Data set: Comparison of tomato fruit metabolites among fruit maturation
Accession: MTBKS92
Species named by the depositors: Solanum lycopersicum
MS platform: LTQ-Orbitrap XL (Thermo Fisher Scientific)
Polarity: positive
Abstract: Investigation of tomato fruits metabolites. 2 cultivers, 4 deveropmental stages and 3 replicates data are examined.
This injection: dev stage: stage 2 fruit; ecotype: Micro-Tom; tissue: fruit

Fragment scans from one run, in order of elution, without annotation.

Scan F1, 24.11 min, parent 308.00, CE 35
307.66 100 / 290.76 1 / 289.92 1 / 288.98 1
279.83 1 / 272.71 1 / 271.97 1 / 266.76 1
265.64 3 / 243.78 1

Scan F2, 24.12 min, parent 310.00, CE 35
309.72 100 / 291.87 1 / 267.68 2

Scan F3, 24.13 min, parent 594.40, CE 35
594.22 100 / 577.20 4 / 576.11 8 / 558.54 1
414.04 1

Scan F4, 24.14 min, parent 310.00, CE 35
309.67 100 / 291.88 1 / 267.59 3

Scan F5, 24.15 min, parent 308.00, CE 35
307.67 100 / 289.83 1 / 279.81 1 / 265.64 3

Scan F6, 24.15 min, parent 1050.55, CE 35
1050.31 100 / 1033.31 20 / 1032.30 36 / 918.26 22
888.26 12 / 595.23 16 / 594.24 75 / 433.16 11
432.08 72 / 414.04 13

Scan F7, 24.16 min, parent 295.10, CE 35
294.79 100 / 276.79 26 / 258.66 80 / 257.96 12
240.72 12 / 240.11 17 / 162.64 16 / 144.63 8
126.74 5 / 114.69 15

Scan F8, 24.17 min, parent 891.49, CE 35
872.89 36 / 758.96 100 / 728.99 96 / 728.38 27
710.88 34 / 596.82 43 / 578.80 25 / 434.78 7
417.05 11 / 399.05 11

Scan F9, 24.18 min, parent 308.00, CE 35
307.77 100 / 289.72 1 / 265.63 2

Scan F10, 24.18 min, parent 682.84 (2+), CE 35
1071.35 21 / 909.21 22 / 747.11 19 / 683.05 74
663.95 12 / 617.20 39 / 554.81 19 / 536.02 100
526.94 21 / 324.42 12

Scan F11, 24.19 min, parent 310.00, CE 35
309.64 100 / 292.92 1 / 291.85 1 / 281.82 1
274.23 1 / 267.64 3 / 264.11 1 / 251.92 1
245.92 1 / 241.88 1

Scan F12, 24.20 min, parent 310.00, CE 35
309.71 100 / 291.95 1 / 267.74 3

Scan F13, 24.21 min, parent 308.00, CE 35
307.75 100 / 289.76 1 / 265.69 3

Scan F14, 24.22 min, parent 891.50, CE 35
872.89 49 / 758.87 63 / 758.26 18 / 728.89 100
710.75 27 / 597.07 26 / 596.46 13 / 579.00 15
434.74 8 / 416.94 10

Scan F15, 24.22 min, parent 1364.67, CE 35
1329.09 67 / 1328.40 100 / 1326.91 47 / 1166.91 51
729.17 45 / 728.54 99 / 710.77 52 / 578.95 49
417.00 51 / 414.99 86

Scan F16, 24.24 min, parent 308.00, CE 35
307.74 100 / 290.81 1 / 289.78 1 / 279.83 1
265.71 2

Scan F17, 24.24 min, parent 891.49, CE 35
883.14 12 / 872.88 100 / 758.88 98 / 758.25 12
728.96 92 / 728.34 20 / 711.04 39 / 596.89 36
578.90 26 / 416.74 13

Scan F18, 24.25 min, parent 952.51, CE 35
934.72 22 / 933.92 26 / 916.62 22 / 772.59 35
771.80 33 / 755.06 27 / 734.08 10 / 610.44 100
593.06 37 / 430.94 11

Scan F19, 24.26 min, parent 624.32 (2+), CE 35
906.89 5 / 905.91 18 / 743.92 12 / 624.16 100
608.16 9 / 607.10 62 / 606.20 16 / 592.93 17
413.02 52 / 324.58 5

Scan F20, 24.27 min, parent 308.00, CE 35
307.76 100 / 265.71 3

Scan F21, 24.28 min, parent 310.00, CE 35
309.69 100 / 291.92 1 / 267.69 3

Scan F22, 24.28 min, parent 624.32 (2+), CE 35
906.86 3 / 905.79 8 / 624.48 100 / 607.92 3
607.02 37 / 605.79 5 / 593.07 8 / 415.06 3
413.02 26 / 394.89 3

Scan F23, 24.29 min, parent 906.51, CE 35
870.75 26 / 756.62 1 / 739.02 6 / 709.06 4
577.14 100 / 415.13 3

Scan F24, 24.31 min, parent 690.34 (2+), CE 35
907.01 19 / 905.87 100 / 762.73 11 / 744.98 7
743.81 20 / 690.28 11 / 609.94 13 / 534.84 11
456.48 22 / 294.70 16

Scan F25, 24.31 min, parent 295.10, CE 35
294.82 100 / 276.75 34 / 258.80 85 / 258.19 38
240.47 51 / 162.69 23 / 144.76 13 / 126.65 10
114.71 28 / 96.71 7

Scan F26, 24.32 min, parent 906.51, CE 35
870.96 22 / 870.13 2 / 738.97 7 / 709.20 3
577.12 100 / 415.10 2

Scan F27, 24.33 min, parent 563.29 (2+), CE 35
652.10 100 / 563.39 4 / 554.19 3 / 490.05 16
487.78 3 / 473.06 5 / 472.35 3 / 456.54 21
324.68 5 / 294.67 15

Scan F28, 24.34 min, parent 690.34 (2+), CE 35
907.02 26 / 906.02 100 / 905.39 12 / 745.09 10
743.98 28 / 690.58 12 / 534.78 6 / 456.63 33
324.77 14 / 294.69 28

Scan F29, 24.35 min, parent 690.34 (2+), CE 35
906.89 100 / 906.02 62 / 905.39 10 / 744.99 26
743.96 18 / 525.67 6 / 457.51 9 / 456.46 22
324.70 10 / 294.67 27

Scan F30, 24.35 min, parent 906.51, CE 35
870.83 23 / 870.06 4 / 756.54 1 / 739.08 7
709.09 4 / 577.15 100 / 415.18 2
